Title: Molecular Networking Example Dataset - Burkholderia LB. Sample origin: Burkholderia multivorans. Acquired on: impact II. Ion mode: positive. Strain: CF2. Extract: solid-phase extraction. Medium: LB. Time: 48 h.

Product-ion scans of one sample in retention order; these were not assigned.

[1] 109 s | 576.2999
- 576.300 Th / 100.0
- 217.118 Th / 39.3
- 314.171 Th / 33.9
- 266.125 Th / 17.9
- 70.065 Th / 16.6
- 235.118 Th / 13.7
- 363.178 Th / 12.7
- 110.071 Th / 10.9
- 428.214 Th / 7.2
- 331.160 Th / 7.0

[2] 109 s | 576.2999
- 576.300 Th / 100.0
- 217.119 Th / 56.7
- 314.171 Th / 43.8
- 70.065 Th / 25.6
- 266.124 Th / 21.1
- 363.177 Th / 20.3
- 235.119 Th / 17.9
- 110.071 Th / 16.4
- 428.214 Th / 10.6
- 155.092 Th / 9.9

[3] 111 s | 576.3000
- 576.300 Th / 100.0
- 217.118 Th / 54.7
- 314.171 Th / 47.1
- 70.065 Th / 26.3
- 266.124 Th / 21.4
- 235.119 Th / 19.3
- 363.177 Th / 16.4
- 110.071 Th / 15.5
- 428.215 Th / 8.9
- 155.092 Th / 8.4

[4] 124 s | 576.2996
- 576.299 Th / 100.0
- 217.118 Th / 40.5
- 314.170 Th / 32.3
- 70.065 Th / 17.0
- 229.154 Th / 16.3
- 266.125 Th / 15.7
- 363.177 Th / 14.4
- 110.071 Th / 13.4
- 235.118 Th / 12.4
- 331.160 Th / 7.9

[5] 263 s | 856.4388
- 284.123 Th / 100.0
- 856.439 Th / 98.6
- 397.208 Th / 57.7
- 369.213 Th / 31.7
- 643.329 Th / 16.9
- 186.124 Th / 14.7
- 496.276 Th / 13.8
- 398.211 Th / 11.9
- 155.081 Th / 11.5
- 256.128 Th / 8.9

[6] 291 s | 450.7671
- 450.769 Th / 100.0
- 70.065 Th / 47.8
- 110.071 Th / 42.9
- 394.227 Th / 17.5
- 183.150 Th / 16.2
- 226.119 Th / 16.1
- 211.146 Th / 14.9
- 235.120 Th / 10.7
- 253.131 Th / 8.9
- 129.102 Th / 6.2

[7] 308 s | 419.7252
- 230.113 Th / 100.0
- 70.065 Th / 49.2
- 155.081 Th / 27.9
- 217.133 Th / 16.9
- 365.218 Th / 15.5
- 183.148 Th / 12.7
- 245.128 Th / 11.9
- 213.086 Th / 9.7
- 337.222 Th / 8.7
- 127.086 Th / 6.0

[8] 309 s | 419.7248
- 230.113 Th / 100.0
- 70.065 Th / 50.4
- 155.081 Th / 28.4
- 217.133 Th / 16.7
- 183.148 Th / 13.8
- 365.218 Th / 13.8
- 245.128 Th / 12.1
- 213.087 Th / 10.5
- 337.223 Th / 9.2
- 127.086 Th / 5.0

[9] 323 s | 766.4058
- 229.155 Th / 100.0
- 530.298 Th / 87.1
- 244.130 Th / 44.2
- 155.082 Th / 18.0
- 230.158 Th / 12.1
- 302.150 Th / 9.9
- 365.220 Th / 8.8
- 440.252 Th / 8.6
- 594.327 Th / 7.5
- 337.224 Th / 7.4

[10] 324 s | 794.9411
- 229.155 Th / 100.0
- 530.298 Th / 70.7
- 155.082 Th / 11.9
- 302.151 Th / 9.8
- 376.224 Th / 7.6
- 399.203 Th / 2.9
- 274.155 Th / 2.7
- 70.065 Th / 2.5
- 792.421 Th / 2.0
- 284.140 Th / 1.9

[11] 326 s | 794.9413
- 229.155 Th / 100.0
- 530.299 Th / 70.1
- 155.081 Th / 13.2
- 230.158 Th / 12.4
- 302.151 Th / 9.7
- 376.224 Th / 7.1
- 274.156 Th / 3.2
- 399.203 Th / 3.2
- 792.420 Th / 2.0
- 284.140 Th / 1.5

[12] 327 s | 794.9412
- 229.155 Th / 100.0
- 530.298 Th / 67.9
- 155.081 Th / 13.1
- 302.151 Th / 9.2
- 376.224 Th / 7.6
- 399.204 Th / 2.5
- 274.156 Th / 2.5

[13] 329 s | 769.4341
- 229.155 Th / 100.0
- 530.298 Th / 78.8
- 155.081 Th / 16.1
- 230.158 Th / 15.6
- 302.150 Th / 11.1
- 680.399 Th / 5.8
- 376.224 Th / 5.8
- 567.315 Th / 4.7
- 70.065 Th / 4.6
- 468.246 Th / 3.9

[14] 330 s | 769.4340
- 229.155 Th / 100.0
- 530.298 Th / 77.4
- 230.158 Th / 17.3
- 155.082 Th / 17.3
- 302.151 Th / 10.1
- 376.225 Th / 5.9
- 127.088 Th / 5.6
- 244.130 Th / 4.8
- 70.065 Th / 4.7
- 567.316 Th / 4.7

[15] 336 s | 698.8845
- 698.884 Th / 100.0
- 230.113 Th / 98.9
- 70.065 Th / 23.0
- 183.149 Th / 13.4
- 213.086 Th / 10.2
- 337.224 Th / 9.7
- 530.300 Th / 5.7
- 133.061 Th / 4.2

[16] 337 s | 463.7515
- 245.113 Th / 100.0
- 70.065 Th / 31.8
- 217.133 Th / 12.0
- 197.128 Th / 10.5
- 120.080 Th / 10.2
- 342.182 Th / 8.3
- 169.133 Th / 7.8
- 84.044 Th / 7.6
- 227.103 Th / 4.8
- 455.265 Th / 4.3

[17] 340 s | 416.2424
- 416.243 Th / 100.0
- 129.102 Th / 85.1
- 104.053 Th / 74.3
- 70.065 Th / 61.6
- 226.155 Th / 57.7
- 350.723 Th / 42.0
- 217.133 Th / 23.0
- 245.129 Th / 10.8
- 229.100 Th / 7.0
- 376.168 Th / 4.9

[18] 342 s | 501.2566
- 230.113 Th / 100.0
- 70.065 Th / 28.3
- 155.081 Th / 11.0
- 231.116 Th / 10.5
- 213.087 Th / 10.2
- 183.149 Th / 7.8
- 233.128 Th / 5.7
- 136.075 Th / 5.3
- 501.258 Th / 5.0
- 337.223 Th / 5.0

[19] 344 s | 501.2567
- 230.113 Th / 100.0
- 70.065 Th / 27.3
- 155.081 Th / 11.3
- 231.116 Th / 11.1
- 213.087 Th / 10.2
- 183.149 Th / 7.3
- 136.076 Th / 5.4
- 261.123 Th / 5.1
- 233.128 Th / 5.1
- 337.223 Th / 5.1

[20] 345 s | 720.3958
- 720.396 Th / 100.0
- 215.139 Th / 28.9
- 340.162 Th / 10.9
- 226.119 Th / 9.7
- 70.065 Th / 8.9
- 183.150 Th / 8.6
- 453.247 Th / 8.4
- 566.331 Th / 3.4
- 316.187 Th / 3.0

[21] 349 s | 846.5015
- 275.196 Th / 100.0
- 131.081 Th / 11.4
- 440.250 Th / 10.6
- 215.139 Th / 4.2
- 844.426 Th / 3.5
- 520.324 Th / 3.0
- 116.071 Th / 2.8
- 257.186 Th / 2.6
- 693.361 Th / 2.2
- 365.217 Th / 2.1

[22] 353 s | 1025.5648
- 1025.567 Th / 100.0
- 583.325 Th / 31.6
- 827.430 Th / 27.4
- 455.265 Th / 15.5
- 342.181 Th / 13.2
- 682.394 Th / 9.3
- 245.115 Th / 8.8
- 781.461 Th / 7.2
- 486.271 Th / 5.3
- 555.332 Th / 5.1

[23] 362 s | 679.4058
- 213.123 Th / 100.0
- 679.400 Th / 11.8
- 70.065 Th / 9.5
- 116.070 Th / 4.5
- 211.144 Th / 4.5
- 229.154 Th / 3.8
- 183.148 Th / 2.5
- 244.128 Th / 2.4

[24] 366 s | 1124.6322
- 1124.631 Th / 100.0
- 574.357 Th / 45.2
- 926.494 Th / 35.2
- 583.323 Th / 28.5
- 781.459 Th / 15.0
- 455.264 Th / 10.8
- 344.180 Th / 10.5
- 342.181 Th / 9.4
- 552.374 Th / 8.0
- 472.239 Th / 5.3

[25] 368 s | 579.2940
- 229.154 Th / 100.0
- 70.065 Th / 48.3
- 579.294 Th / 45.5
- 440.249 Th / 15.3
- 570.782 Th / 14.1
- 167.081 Th / 9.3
- 212.103 Th / 7.5
- 309.146 Th / 5.6
- 185.092 Th / 5.0
- 577.326 Th / 5.0

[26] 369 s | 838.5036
- 552.376 Th / 100.0
- 229.154 Th / 57.1
- 211.144 Th / 23.7
- 324.228 Th / 15.2
- 230.158 Th / 8.4
- 583.323 Th / 6.5
- 790.413 Th / 5.9
- 342.239 Th / 5.5
- 383.229 Th / 3.9

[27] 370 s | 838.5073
- 552.376 Th / 100.0
- 229.154 Th / 59.1
- 211.144 Th / 20.7
- 324.229 Th / 12.3
- 790.413 Th / 5.6
- 342.239 Th / 4.5
- 70.065 Th / 4.4
- 439.290 Th / 3.5

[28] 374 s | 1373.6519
- 1373.657 Th / 100.0
- 440.250 Th / 11.4
- 934.414 Th / 10.2
- 553.336 Th / 2.2
- 1145.513 Th / 1.7

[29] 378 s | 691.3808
- 244.129 Th / 100.0
- 691.380 Th / 59.2
- 147.076 Th / 16.1
- 215.139 Th / 11.7
- 70.066 Th / 11.6
- 226.155 Th / 9.2
- 229.155 Th / 6.5
- 185.092 Th / 5.7
- 527.283 Th / 3.9
- 682.379 Th / 2.8

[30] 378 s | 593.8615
- 244.129 Th / 100.0
- 593.861 Th / 16.9
- 147.076 Th / 14.9
- 70.065 Th / 14.8
- 325.188 Th / 13.2
- 226.118 Th / 9.7
- 211.144 Th / 6.2
- 186.123 Th / 5.5
- 86.097 Th / 4.7
- 438.272 Th / 3.9

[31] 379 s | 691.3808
- 244.129 Th / 100.0
- 691.381 Th / 63.3
- 147.076 Th / 16.5
- 70.065 Th / 15.8
- 215.139 Th / 9.2
- 226.155 Th / 8.7
- 185.092 Th / 6.7
- 261.091 Th / 5.8
- 561.339 Th / 3.7
- 682.377 Th / 3.5

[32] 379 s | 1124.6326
- 1124.634 Th / 100.0
- 926.498 Th / 37.9
- 583.325 Th / 30.4
- 781.460 Th / 15.6
- 455.266 Th / 12.7
- 344.183 Th / 11.3
- 342.182 Th / 10.3
- 472.242 Th / 6.3
- 454.232 Th / 4.5
- 653.403 Th / 4.2

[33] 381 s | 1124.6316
- 1124.636 Th / 100.0
- 926.498 Th / 37.2
- 583.325 Th / 31.8
- 781.462 Th / 15.2
- 344.182 Th / 11.5
- 455.266 Th / 11.5
- 342.182 Th / 10.4
- 472.242 Th / 6.6
- 454.230 Th / 4.0
- 653.404 Th / 4.0

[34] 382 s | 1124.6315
- 1124.635 Th / 100.0
- 926.498 Th / 33.9
- 583.325 Th / 29.5
- 781.461 Th / 14.2
- 455.266 Th / 10.7
- 344.181 Th / 9.9
- 342.181 Th / 8.3
- 472.241 Th / 6.5
- 653.405 Th / 4.4
- 454.229 Th / 4.1

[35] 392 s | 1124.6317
- 1124.635 Th / 100.0
- 583.323 Th / 50.0
- 926.498 Th / 49.2
- 781.461 Th / 25.5
- 927.501 Th / 24.8
- 584.326 Th / 16.2
- 455.265 Th / 12.7
- 344.181 Th / 10.7
- 342.181 Th / 8.9
- 472.240 Th / 7.8

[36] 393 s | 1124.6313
- 1124.631 Th / 100.0
- 583.322 Th / 49.1
- 926.495 Th / 46.2
- 781.458 Th / 24.9
- 927.497 Th / 23.8
- 584.325 Th / 16.3
- 455.263 Th / 13.2
- 344.180 Th / 10.9
- 342.180 Th / 9.1
- 472.239 Th / 7.9

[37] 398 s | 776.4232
- 245.113 Th / 100.0
- 776.425 Th / 54.6
- 725.419 Th / 35.5
- 70.065 Th / 22.0
- 229.155 Th / 19.8
- 211.144 Th / 15.6
- 183.149 Th / 13.0
- 456.278 Th / 9.5
- 120.080 Th / 5.2

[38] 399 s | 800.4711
- 800.465 Th / 100.0
- 362.182 Th / 74.9
- 229.154 Th / 65.6
- 249.098 Th / 38.7
- 244.130 Th / 35.0
- 183.150 Th / 23.2
- 211.143 Th / 21.0
- 334.187 Th / 15.4
- 70.065 Th / 14.9
- 221.103 Th / 13.9

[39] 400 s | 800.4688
- 800.465 Th / 100.0
- 362.182 Th / 88.0
- 229.154 Th / 66.7
- 249.097 Th / 40.6
- 244.130 Th / 36.0
- 183.149 Th / 26.0
- 211.144 Th / 24.1
- 70.065 Th / 17.0
- 110.071 Th / 13.1
- 475.266 Th / 12.6

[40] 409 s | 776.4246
- 245.113 Th / 100.0
- 776.424 Th / 31.9
- 725.419 Th / 30.0
- 230.114 Th / 12.7
- 583.325 Th / 11.6
- 296.197 Th / 10.7
- 331.161 Th / 9.1
- 70.065 Th / 8.2
- 455.266 Th / 6.4
- 626.352 Th / 5.3

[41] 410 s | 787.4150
- 787.415 Th / 100.0
- 245.113 Th / 42.2
- 230.113 Th / 39.2
- 331.162 Th / 11.7
- 70.065 Th / 9.3
- 119.082 Th / 8.7
- 296.196 Th / 8.6
- 197.129 Th / 8.3
- 784.447 Th / 7.3
- 169.133 Th / 4.5

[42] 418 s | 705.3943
- 230.114 Th / 100.0
- 705.396 Th / 22.9
- 70.065 Th / 17.5
- 530.299 Th / 13.8
- 231.117 Th / 11.7
- 183.149 Th / 7.2
- 310.213 Th / 7.2
- 213.087 Th / 6.9
- 337.224 Th / 6.7
- 155.082 Th / 5.5

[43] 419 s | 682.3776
- 244.130 Th / 100.0
- 682.379 Th / 29.4
- 70.065 Th / 16.9
- 147.077 Th / 13.7
- 226.156 Th / 12.8
- 229.155 Th / 7.3
- 217.134 Th / 6.3
- 440.251 Th / 4.5
- 86.097 Th / 4.1
- 561.338 Th / 3.7

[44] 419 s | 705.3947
- 230.113 Th / 100.0
- 705.392 Th / 23.6
- 70.065 Th / 16.9
- 231.117 Th / 11.8
- 530.298 Th / 9.4
- 155.081 Th / 7.0
- 310.213 Th / 6.7
- 183.149 Th / 6.6
- 337.225 Th / 6.4
- 213.087 Th / 5.7

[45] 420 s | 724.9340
- 724.934 Th / 100.0
- 211.144 Th / 46.1
- 183.149 Th / 29.8
- 722.393 Th / 19.3
- 70.065 Th / 17.7
- 229.155 Th / 17.1
- 453.246 Th / 10.6
- 399.260 Th / 9.9
- 326.208 Th / 8.8
- 558.341 Th / 6.8

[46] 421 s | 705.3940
- 230.113 Th / 100.0
- 705.392 Th / 24.0
- 70.065 Th / 18.9
- 231.116 Th / 11.4
- 530.296 Th / 9.6
- 183.149 Th / 8.1
- 310.212 Th / 6.7
- 211.144 Th / 6.2
- 155.080 Th / 6.0
- 213.085 Th / 4.3

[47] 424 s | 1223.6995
- 1223.699 Th / 100.0
- 926.495 Th / 26.5
- 583.324 Th / 16.3
- 880.526 Th / 15.7
- 472.240 Th / 6.8
- 344.181 Th / 6.2
- 342.180 Th / 6.2
- 455.265 Th / 6.2
- 752.468 Th / 5.3
- 395.266 Th / 3.3

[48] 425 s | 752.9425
- 360.192 Th / 100.0
- 263.139 Th / 30.8
- 752.943 Th / 20.7
- 70.065 Th / 9.1
- 229.156 Th / 6.9
- 211.144 Th / 6.3
- 751.431 Th / 5.7
- 459.261 Th / 4.0
- 183.150 Th / 3.9
- 86.097 Th / 3.9

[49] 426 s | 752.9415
- 360.192 Th / 100.0
- 263.138 Th / 26.3
- 752.940 Th / 16.8
- 70.065 Th / 8.6
- 211.143 Th / 5.9
- 183.149 Th / 4.8
- 229.154 Th / 4.7
- 751.435 Th / 4.2
- 308.195 Th / 2.6

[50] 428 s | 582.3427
- 244.128 Th / 100.0
- 70.065 Th / 23.2
- 147.076 Th / 19.8
- 155.081 Th / 12.4
- 553.332 Th / 12.2
- 183.149 Th / 12.1
- 211.144 Th / 11.7
- 582.342 Th / 9.8
- 310.212 Th / 8.9
- 127.087 Th / 5.6

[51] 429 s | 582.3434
- 244.129 Th / 100.0
- 147.076 Th / 20.8
- 70.065 Th / 19.5
- 211.144 Th / 11.9
- 553.333 Th / 11.4
- 183.149 Th / 10.8
- 310.213 Th / 8.4
- 582.345 Th / 7.2
- 440.251 Th / 5.2
- 227.103 Th / 4.7

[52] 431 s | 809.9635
- 360.192 Th / 100.0
- 809.961 Th / 24.0
- 263.139 Th / 21.7
- 229.154 Th / 15.3
- 255.112 Th / 10.5
- 283.108 Th / 8.6
- 215.139 Th / 8.6
- 511.256 Th / 8.1
- 383.230 Th / 7.7
- 70.065 Th / 7.2

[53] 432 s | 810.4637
- 360.193 Th / 100.0
- 263.139 Th / 22.6
- 229.154 Th / 12.6
- 215.140 Th / 8.3
- 70.065 Th / 6.8
- 383.231 Th / 4.6
- 200.140 Th / 3.9
- 283.108 Th / 3.5
- 116.071 Th / 2.5
- 308.199 Th / 2.4

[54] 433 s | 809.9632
- 360.193 Th / 100.0
- 263.140 Th / 22.9
- 229.156 Th / 6.9
- 215.140 Th / 5.7
- 70.065 Th / 5.1
- 459.262 Th / 4.1
- 200.141 Th / 3.5
- 383.231 Th / 2.8
- 807.442 Th / 2.1
- 244.130 Th / 2.0

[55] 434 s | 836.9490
- 230.114 Th / 100.0
- 344.182 Th / 66.7
- 296.197 Th / 21.7
- 197.129 Th / 20.9
- 116.071 Th / 16.6
- 544.320 Th / 14.5
- 395.267 Th / 13.7
- 169.134 Th / 10.0
- 310.213 Th / 8.7

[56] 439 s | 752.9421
- 360.191 Th / 100.0
- 263.138 Th / 24.0
- 752.940 Th / 14.7
- 70.065 Th / 3.9
- 459.259 Th / 3.7
- 751.435 Th / 2.1
- 211.142 Th / 1.9
- 195.112 Th / 1.7
- 308.197 Th / 1.6
- 126.054 Th / 1.5

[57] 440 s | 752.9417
- 360.191 Th / 100.0
- 263.138 Th / 27.3
- 752.939 Th / 14.2
- 70.065 Th / 5.7
- 459.259 Th / 3.9
- 211.144 Th / 2.7
- 72.081 Th / 2.6
- 183.149 Th / 2.2
- 126.055 Th / 2.1
- 308.197 Th / 1.9

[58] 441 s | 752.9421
- 360.191 Th / 100.0
- 263.139 Th / 28.0
- 70.065 Th / 6.1
- 459.260 Th / 3.6
- 211.143 Th / 2.5
- 195.112 Th / 2.3
- 308.196 Th / 2.0
- 126.055 Th / 1.9
- 751.433 Th / 1.7
- 638.350 Th / 1.5

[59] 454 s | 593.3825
- 244.129 Th / 100.0
- 147.076 Th / 19.0
- 211.144 Th / 17.5
- 593.384 Th / 16.0
- 70.065 Th / 15.5
- 183.149 Th / 8.6
- 310.213 Th / 7.8
- 227.103 Th / 4.5
- 324.228 Th / 4.4
- 421.281 Th / 3.3

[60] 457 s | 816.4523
- 816.449 Th / 100.0
- 245.113 Th / 73.6
- 230.113 Th / 46.0
- 155.081 Th / 21.4
- 211.144 Th / 20.3
- 70.065 Th / 18.5
- 183.149 Th / 14.9
- 566.332 Th / 12.5
- 453.246 Th / 11.3
- 310.211 Th / 9.0

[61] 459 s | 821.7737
- 821.768 Th / 100.0
- 245.112 Th / 18.8
- 453.245 Th / 14.0
- 226.119 Th / 12.2
- 818.975 Th / 12.2
- 70.065 Th / 11.9
- 230.113 Th / 11.4
- 183.148 Th / 11.2
- 101.070 Th / 6.7
- 817.112 Th / 4.7

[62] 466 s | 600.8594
- 600.859 Th / 100.0
- 229.154 Th / 81.0
- 70.065 Th / 32.0
- 155.081 Th / 22.4
- 110.071 Th / 13.2
- 348.203 Th / 9.6
- 251.150 Th / 7.7
- 183.149 Th / 7.5
- 392.230 Th / 5.1
- 461.287 Th / 4.2

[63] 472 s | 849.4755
- 849.470 Th / 100.0
- 344.182 Th / 42.9
- 566.328 Th / 13.6
- 227.102 Th / 10.2
- 296.197 Th / 9.3
- 197.128 Th / 9.2
- 169.133 Th / 8.9
- 70.065 Th / 8.8
- 453.245 Th / 8.1
- 229.154 Th / 6.1

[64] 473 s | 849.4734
- 849.473 Th / 100.0
- 344.182 Th / 40.0
- 566.330 Th / 14.4
- 227.102 Th / 9.9
- 296.198 Th / 8.5
- 453.247 Th / 7.4
- 197.128 Th / 7.2
- 229.154 Th / 6.7
- 169.134 Th / 6.6
- 70.065 Th / 6.2

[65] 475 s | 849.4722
- 849.471 Th / 100.0
- 344.182 Th / 34.5
- 227.103 Th / 12.2
- 566.330 Th / 11.6
- 70.065 Th / 8.3
- 197.128 Th / 7.5
- 842.148 Th / 4.9
- 799.972 Th / 4.0

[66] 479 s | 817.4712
- 230.114 Th / 100.0
- 817.469 Th / 35.5
- 70.065 Th / 11.9
- 183.149 Th / 6.9
- 365.219 Th / 6.4
- 337.225 Th / 5.7
- 213.088 Th / 4.8
- 245.112 Th / 3.2
- 133.061 Th / 2.9

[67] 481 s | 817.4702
- 230.113 Th / 100.0
- 817.469 Th / 36.5
- 70.065 Th / 13.3
- 183.149 Th / 7.5
- 337.223 Th / 7.0
- 245.114 Th / 5.2
- 116.071 Th / 3.3

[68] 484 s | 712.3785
- 155.081 Th / 100.0
- 229.154 Th / 50.6
- 183.148 Th / 43.3
- 70.065 Th / 36.8
- 244.129 Th / 10.9
- 302.154 Th / 10.3

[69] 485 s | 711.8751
- 711.874 Th / 100.0
- 155.081 Th / 51.6
- 183.149 Th / 26.5
- 229.154 Th / 25.6
- 70.065 Th / 16.2
- 302.152 Th / 5.5

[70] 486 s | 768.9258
- 245.113 Th / 100.0
- 768.926 Th / 32.7
- 710.424 Th / 14.5
- 767.417 Th / 10.4
- 70.065 Th / 10.2
- 229.156 Th / 7.1
- 583.325 Th / 6.9
- 310.213 Th / 6.5
- 344.181 Th / 6.3
- 155.082 Th / 5.2

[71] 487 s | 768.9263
- 245.113 Th / 100.0
- 710.423 Th / 16.4
- 70.065 Th / 10.2
- 211.143 Th / 6.7
- 310.212 Th / 6.5
- 583.322 Th / 6.0
- 86.097 Th / 4.2
- 455.267 Th / 4.1
- 183.150 Th / 4.0
- 344.180 Th / 4.0

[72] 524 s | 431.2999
- 431.301 Th / 100.0
- 235.119 Th / 63.3
- 110.071 Th / 13.9
- 70.065 Th / 3.3

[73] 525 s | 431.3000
- 431.301 Th / 100.0
- 235.118 Th / 61.2
- 110.071 Th / 14.5
- 207.124 Th / 3.6
- 70.065 Th / 2.4

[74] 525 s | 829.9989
- 344.181 Th / 100.0
- 829.999 Th / 80.9
- 227.102 Th / 32.5
- 732.500 Th / 15.3
- 199.107 Th / 14.7
- 86.096 Th / 9.3
- 583.323 Th / 8.8
- 229.119 Th / 8.1
- 247.129 Th / 7.3
- 409.279 Th / 5.1

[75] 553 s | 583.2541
- 583.253 Th / 100.0
- 402.179 Th / 10.4
- 304.117 Th / 10.1
- 319.128 Th / 6.4
- 581.278 Th / 4.5

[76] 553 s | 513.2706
- 291.144 Th / 100.0
- 513.266 Th / 22.6
- 123.066 Th / 20.2
- 261.097 Th / 5.3
- 245.102 Th / 4.8

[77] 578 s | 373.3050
- 292.202 Th / 100.0
- 209.128 Th / 86.0
- 302.185 Th / 79.8
- 218.128 Th / 38.7
- 126.055 Th / 17.6
- 115.086 Th / 7.4

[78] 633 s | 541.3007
- 291.146 Th / 100.0
- 541.301 Th / 18.4
- 123.066 Th / 14.2
- 251.164 Th / 4.9
- 261.099 Th / 4.7

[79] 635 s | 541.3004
- 291.146 Th / 100.0
- 541.301 Th / 24.5
- 123.067 Th / 17.5
- 251.166 Th / 4.7

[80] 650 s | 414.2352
- 414.235 Th / 100.0
- 119.085 Th / 34.0
- 396.225 Th / 23.7
- 237.126 Th / 4.8

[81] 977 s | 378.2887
- 378.290 Th / 100.0
- 131.001 Th / 66.9
- 323.226 Th / 43.7
- 341.236 Th / 37.9
- 112.028 Th / 25.6
- 359.248 Th / 20.4
- 223.050 Th / 18.8
- 81.070 Th / 8.4

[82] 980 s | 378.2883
- 378.289 Th / 100.0
- 131.001 Th / 67.7
- 323.226 Th / 52.1
- 341.236 Th / 41.8
- 223.048 Th / 18.7
- 95.086 Th / 11.3

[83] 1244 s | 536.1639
- 281.051 Th / 100.0
- 299.062 Th / 52.4
- 147.065 Th / 51.5
- 149.044 Th / 33.7
- 73.047 Th / 28.7
- 503.107 Th / 21.5
- 326.965 Th / 16.5
- 519.139 Th / 13.6
- 221.084 Th / 13.1
- 536.165 Th / 12.2

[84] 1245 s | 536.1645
- 281.051 Th / 100.0
- 299.062 Th / 48.2
- 147.065 Th / 47.7
- 149.045 Th / 31.9
- 73.047 Th / 26.7
- 503.107 Th / 22.6
- 326.966 Th / 15.0
- 519.138 Th / 14.1
- 536.165 Th / 12.8
- 221.085 Th / 11.8

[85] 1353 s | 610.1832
- 355.070 Th / 100.0
- 73.047 Th / 84.6
- 221.084 Th / 69.2
- 610.183 Th / 67.2
- 266.999 Th / 59.7
- 147.065 Th / 50.2
- 281.051 Th / 48.0
- 285.010 Th / 36.9
- 149.044 Th / 32.3
- 299.062 Th / 26.0
